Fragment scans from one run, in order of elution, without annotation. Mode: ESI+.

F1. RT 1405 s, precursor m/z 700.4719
90.9767 (9), 158.9633 (2), 226.9516 (16), 294.9392 (3), 307.2638 (1), 309.2764 (1), 362.9268 (8), 430.9142 (4), 563.3862 (1), 636.4240 (2), 698.4581 (1), 698.9617 (1), 700.4728 (100)

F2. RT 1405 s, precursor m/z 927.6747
90.9766 (1), 226.9513 (2), 645.4223 (1), 927.6739 (100)

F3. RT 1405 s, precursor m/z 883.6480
90.9765 (1), 226.9515 (1), 883.6484 (100)

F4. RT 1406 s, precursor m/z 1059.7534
90.9765 (3), 158.9641 (1), 226.9507 (3), 777.4976 (3), 859.5710 (2), 860.5804 (2), 1059.7513 (100)

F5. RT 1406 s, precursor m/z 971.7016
90.9764 (7), 158.9645 (3), 226.9513 (5), 362.9270 (3), 430.9143 (6), 498.9002 (2), 566.8882 (1), 971.7001 (100)

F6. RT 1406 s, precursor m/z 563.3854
90.9766 (4), 158.9648 (1), 226.9518 (15), 362.9275 (1), 561.3970 (4), 563.3842 (100)

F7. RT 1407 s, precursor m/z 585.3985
226.9525 (1), 242.9250 (1), 585.3976 (100)

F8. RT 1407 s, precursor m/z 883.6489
90.9763 (1), 226.9510 (2), 883.6490 (100)

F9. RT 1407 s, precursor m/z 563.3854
90.9768 (7), 158.9648 (1), 226.9516 (17), 294.9395 (2), 362.9260 (3), 561.3976 (4), 563.3844 (100)

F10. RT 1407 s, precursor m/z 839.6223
90.9768 (11), 158.9646 (3), 226.9524 (13), 294.9399 (2), 362.9276 (9), 430.9149 (7), 636.4241 (2), 839.6232 (100)

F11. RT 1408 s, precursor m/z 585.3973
226.9527 (1), 585.3974 (100)

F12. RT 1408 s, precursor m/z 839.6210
90.9768 (12), 158.9638 (4), 226.9516 (13), 294.9392 (2), 362.9277 (10), 430.9155 (7), 498.9015 (1), 636.4266 (2), 637.4272 (1), 839.6226 (100)

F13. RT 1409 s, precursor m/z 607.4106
90.9767 (1), 129.9874 (1), 226.9519 (2), 227.2015 (1), 265.9630 (3), 575.3737 (1), 605.4235 (3), 607.4105 (100)

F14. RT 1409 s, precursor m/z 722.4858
158.9647 (1), 226.9526 (1), 309.2781 (1), 585.3998 (2), 585.8968 (1), 720.4766 (1), 722.4860 (100)

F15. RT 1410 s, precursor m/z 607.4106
90.9771 (1), 226.9523 (2), 227.2009 (1), 265.9630 (2), 309.2769 (1), 605.4233 (2), 607.4102 (100)

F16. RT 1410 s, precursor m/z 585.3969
90.9768 (1), 226.9529 (1), 585.3970 (100)

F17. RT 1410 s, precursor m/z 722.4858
226.9519 (2), 307.2638 (2), 309.2774 (1), 585.3989 (2), 720.4677 (1), 722.4854 (100)

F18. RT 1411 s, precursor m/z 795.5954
90.9765 (2), 226.9521 (3), 795.5948 (100)

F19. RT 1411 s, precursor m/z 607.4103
90.9770 (1), 129.9875 (1), 226.9519 (1), 227.2013 (1), 265.9626 (2), 309.2796 (1), 605.4218 (1), 607.4101 (100)

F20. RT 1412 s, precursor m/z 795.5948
90.9767 (2), 226.9523 (4), 795.5948 (100)

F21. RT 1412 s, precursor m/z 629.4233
594.4063 (2), 629.4239 (100)

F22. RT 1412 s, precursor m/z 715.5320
226.9528 (4), 713.9931 (5), 715.5345 (100)

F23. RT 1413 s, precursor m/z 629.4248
227.2003 (2), 309.2798 (1), 629.4235 (100)

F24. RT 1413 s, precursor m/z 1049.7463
90.9773 (1), 226.9501 (1), 769.5076 (3), 770.5144 (1), 1049.7455 (100)

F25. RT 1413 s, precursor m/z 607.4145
73.0464 (1), 90.9770 (1), 129.9880 (1), 226.9517 (2), 227.2009 (1), 265.9625 (3), 355.0698 (2), 575.3762 (1), 575.8790 (1), 605.4228 (3), 607.4102 (100)

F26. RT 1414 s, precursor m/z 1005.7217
90.9767 (2), 158.9642 (1), 226.9527 (3), 725.4830 (1), 1005.7201 (100)

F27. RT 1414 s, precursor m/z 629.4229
227.2003 (1), 309.2787 (1), 629.4230 (100)

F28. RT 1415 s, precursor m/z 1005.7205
90.9766 (2), 226.9526 (2), 725.4799 (1), 797.5034 (1), 1005.7209 (100)

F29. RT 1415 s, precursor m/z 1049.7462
226.9528 (2), 769.5073 (4), 770.5128 (1), 841.5312 (1), 1049.7466 (100)

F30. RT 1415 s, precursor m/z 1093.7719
90.9769 (2), 226.9509 (2), 813.5337 (6), 814.5378 (3), 885.5588 (2), 1093.7729 (100)

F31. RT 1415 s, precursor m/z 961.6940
90.9769 (2), 226.9527 (2), 961.6943 (100)

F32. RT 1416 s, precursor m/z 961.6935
90.9763 (1), 226.9518 (1), 961.6943 (100)

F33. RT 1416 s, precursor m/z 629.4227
227.2011 (1), 309.2785 (1), 629.4235 (100)

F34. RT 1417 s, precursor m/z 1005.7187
90.9771 (1), 226.9515 (3), 362.9264 (1), 725.4788 (2), 1005.7204 (100)

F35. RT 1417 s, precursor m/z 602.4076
90.9768 (2), 158.9641 (1), 226.9521 (3), 265.9629 (2), 602.4076 (100)

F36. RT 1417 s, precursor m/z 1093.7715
90.9765 (2), 226.9513 (4), 813.5366 (4), 814.5374 (2), 1093.7722 (100)

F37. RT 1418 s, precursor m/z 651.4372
90.9763 (1), 226.9536 (1), 227.2014 (2), 242.9264 (1), 649.4495 (3), 651.4371 (100)

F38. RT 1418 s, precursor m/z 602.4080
90.9767 (2), 158.9641 (1), 226.9523 (4), 265.9632 (2), 602.4081 (100)

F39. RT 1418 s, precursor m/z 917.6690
226.9509 (3), 917.6684 (100)

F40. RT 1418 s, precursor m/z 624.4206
226.9522 (1), 624.4219 (100)

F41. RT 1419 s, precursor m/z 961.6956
90.9764 (2), 226.9524 (2), 961.6955 (100)

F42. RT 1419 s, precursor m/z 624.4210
623.4147 (1), 624.4209 (100)

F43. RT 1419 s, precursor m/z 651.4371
226.9506 (1), 227.2000 (2), 242.9260 (1), 309.2793 (1), 649.4477 (2), 651.4369 (100)

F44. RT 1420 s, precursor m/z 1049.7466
226.9524 (1), 767.4907 (1), 771.5215 (1), 1049.7472 (100)

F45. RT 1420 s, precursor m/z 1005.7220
90.9770 (1), 158.9634 (1), 226.9517 (1), 727.4975 (1), 1005.7205 (100)

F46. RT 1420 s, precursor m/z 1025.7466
90.9770 (3), 226.9514 (3), 961.6956 (2), 1023.7310 (28), 1025.7471 (100)

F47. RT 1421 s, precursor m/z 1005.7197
90.9765 (1), 226.9530 (1), 723.4662 (1), 727.4992 (1), 1005.7217 (100)

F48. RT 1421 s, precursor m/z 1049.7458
226.9525 (1), 767.4921 (1), 768.4958 (1), 771.5233 (1), 772.5277 (1), 839.5173 (1), 1049.7482 (100)

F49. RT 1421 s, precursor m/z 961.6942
90.9762 (1), 226.9522 (1), 362.9267 (1), 961.6946 (100)

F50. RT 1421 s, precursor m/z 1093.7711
90.9768 (1), 226.9498 (1), 811.5170 (2), 812.5258 (1), 815.5490 (2), 816.5557 (1), 1093.7726 (100)

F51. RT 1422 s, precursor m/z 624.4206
590.4040 (2), 590.9090 (1), 624.4211 (100)

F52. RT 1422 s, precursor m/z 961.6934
226.9522 (1), 430.9115 (1), 961.6940 (100)

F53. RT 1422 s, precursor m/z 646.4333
226.9517 (1), 580.3933 (2), 580.8973 (1), 612.9178 (1), 646.4335 (100)

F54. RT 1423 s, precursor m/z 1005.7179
90.9771 (1), 226.9505 (1), 727.4948 (1), 1005.7195 (100)

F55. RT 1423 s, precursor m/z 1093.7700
90.9763 (1), 226.9516 (1), 811.5170 (3), 812.5226 (1), 815.5490 (2), 816.5555 (1), 1093.7725 (100)

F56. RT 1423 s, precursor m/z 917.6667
90.9771 (1), 226.9516 (2), 362.9269 (1), 430.9119 (1), 917.6681 (100)

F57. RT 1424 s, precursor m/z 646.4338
307.2644 (1), 580.3962 (2), 580.8934 (1), 612.4218 (2), 612.9199 (1), 646.4342 (100)

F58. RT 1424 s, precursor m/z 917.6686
90.9765 (2), 226.9513 (2), 362.9271 (1), 430.9156 (1), 917.6674 (100)

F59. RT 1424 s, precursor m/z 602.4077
90.9767 (2), 226.9520 (3), 265.9633 (1), 602.4074 (100)

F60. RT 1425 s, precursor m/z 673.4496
90.9763 (3), 129.9871 (2), 226.9518 (6), 227.1994 (2), 265.9629 (5), 309.2790 (2), 602.9127 (2), 673.4493 (100)

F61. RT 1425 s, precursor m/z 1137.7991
226.9517 (3), 855.5427 (4), 859.5707 (4), 1137.7985 (100)

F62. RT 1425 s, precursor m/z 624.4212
621.9263 (1), 624.4211 (100)

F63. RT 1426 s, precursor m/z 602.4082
90.9766 (1), 158.9642 (1), 226.9526 (4), 265.9626 (1), 599.9136 (1), 602.4078 (100)

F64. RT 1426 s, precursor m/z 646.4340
580.3943 (2), 580.8975 (1), 612.4205 (4), 612.9230 (2), 646.4341 (100)

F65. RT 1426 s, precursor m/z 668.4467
90.9770 (2), 226.9518 (3), 227.2005 (1), 307.2643 (2), 309.2798 (1), 430.9143 (1), 602.4085 (4), 602.9096 (2), 634.4345 (3), 634.9338 (3), 635.4397 (1), 668.4474 (100)

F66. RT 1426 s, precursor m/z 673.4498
90.9767 (4), 129.9880 (2), 226.9517 (7), 227.2016 (2), 265.9634 (7), 602.9077 (3), 673.4500 (100)

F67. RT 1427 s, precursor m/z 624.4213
226.9517 (1), 621.9288 (1), 622.4309 (1), 624.4208 (100)

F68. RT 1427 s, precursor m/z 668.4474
90.9768 (2), 158.9651 (1), 226.9521 (2), 227.2006 (1), 307.2637 (2), 362.9280 (1), 602.4060 (2), 602.9087 (1), 603.4109 (1), 634.4360 (3), 634.9357 (3), 635.4362 (1), 668.4474 (100)

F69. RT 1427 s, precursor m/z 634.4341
90.9766 (15), 158.9638 (3), 226.9518 (34), 294.9397 (3), 362.9270 (9), 363.9312 (1), 430.9137 (3), 602.4080 (6), 602.9099 (4), 603.4120 (2), 632.4467 (6), 634.4337 (100)

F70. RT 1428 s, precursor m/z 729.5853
226.9505 (2), 624.9213 (3), 686.4388 (13), 687.4426 (4), 695.4650 (3), 695.9657 (3), 729.5856 (100)

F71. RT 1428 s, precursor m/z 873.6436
90.9769 (7), 158.9641 (3), 226.9516 (12), 362.9290 (3), 873.6426 (100)

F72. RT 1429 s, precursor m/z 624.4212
621.9271 (1), 622.4297 (1), 624.4206 (100)

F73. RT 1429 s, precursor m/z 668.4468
90.9765 (1), 226.9520 (1), 307.2628 (1), 602.4089 (2), 602.9081 (2), 633.4241 (1), 633.9284 (1), 634.4335 (3), 634.9355 (3), 635.4346 (1), 668.4472 (100)

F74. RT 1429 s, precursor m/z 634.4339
90.9767 (15), 158.9645 (4), 226.9520 (31), 227.9563 (1), 294.9391 (2), 362.9265 (8), 430.9139 (2), 569.4548 (2), 602.4073 (6), 602.9106 (3), 603.4124 (2), 632.4473 (7), 634.4339 (100)

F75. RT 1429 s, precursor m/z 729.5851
226.9510 (2), 624.9224 (1), 625.4211 (2), 685.4335 (3), 686.4380 (46), 687.4406 (16), 688.4401 (3), 695.4634 (8), 695.9630 (5), 696.4658 (2), 729.5839 (100)

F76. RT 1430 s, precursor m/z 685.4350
682.9575 (1), 683.4617 (1), 685.4350 (100)

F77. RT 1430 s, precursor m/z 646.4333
309.2798 (1), 643.9409 (1), 644.4441 (1), 646.4340 (100)

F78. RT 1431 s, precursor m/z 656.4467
624.4210 (9), 624.9229 (7), 625.4236 (2), 654.4286 (2), 654.4614 (5), 654.9373 (1), 656.4472 (100)

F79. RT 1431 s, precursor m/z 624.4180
624.4213 (100)

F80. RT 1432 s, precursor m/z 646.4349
309.2804 (1), 643.9406 (1), 644.4359 (1), 646.4343 (100)

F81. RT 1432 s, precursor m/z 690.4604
307.2639 (3), 309.2791 (1), 624.4195 (3), 624.9221 (2), 625.4235 (1), 656.4467 (6), 656.9487 (4), 657.4498 (2), 657.9505 (1), 688.4468 (2), 690.4603 (100)

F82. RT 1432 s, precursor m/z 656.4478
624.4203 (7), 624.9222 (5), 625.4229 (2), 654.4343 (2), 654.4617 (3), 654.9294 (2), 656.4470 (100)

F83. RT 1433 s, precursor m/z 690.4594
226.9525 (1), 307.2640 (3), 624.4202 (2), 624.9221 (1), 655.4369 (1), 655.9427 (1), 656.4458 (5), 656.9485 (5), 657.4493 (2), 657.9549 (1), 688.4460 (1), 690.4600 (100)

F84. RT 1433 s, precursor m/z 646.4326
309.2793 (1), 643.9417 (1), 646.4338 (100)

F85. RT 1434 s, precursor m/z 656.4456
226.9518 (1), 624.4198 (7), 624.9210 (3), 625.4276 (2), 654.4296 (5), 654.4600 (3), 654.9325 (4), 656.4468 (100)

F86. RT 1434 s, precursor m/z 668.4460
226.9507 (2), 305.2492 (1), 309.2795 (1), 665.9544 (1), 666.4551 (1), 668.4467 (100)

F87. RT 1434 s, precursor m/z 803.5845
90.9768 (3), 226.9510 (8), 668.4461 (6), 668.9501 (4), 803.5836 (100)

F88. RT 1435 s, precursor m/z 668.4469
90.9763 (1), 226.9516 (1), 305.2489 (1), 309.2793 (1), 665.9529 (1), 668.4473 (100)

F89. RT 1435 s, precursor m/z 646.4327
309.2795 (1), 646.4345 (100)

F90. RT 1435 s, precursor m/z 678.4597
226.9519 (1), 309.2793 (1), 646.4327 (19), 646.9356 (13), 647.4363 (6), 647.9388 (2), 676.4382 (6), 676.4790 (9), 676.9387 (5), 678.4596 (100)

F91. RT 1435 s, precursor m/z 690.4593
226.9522 (2), 624.4176 (1), 624.9229 (1), 655.4386 (2), 655.9369 (2), 656.4472 (4), 656.9462 (2), 690.4597 (100)

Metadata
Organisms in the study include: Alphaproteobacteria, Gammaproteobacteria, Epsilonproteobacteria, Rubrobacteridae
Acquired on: maXis
Material: bacterial cells
Extract: acetone extract of biomass
Method: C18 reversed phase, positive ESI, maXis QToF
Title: A metabolomics toolbox to assess and compare the metabolic potential of unexplored recalcitrant bacteria
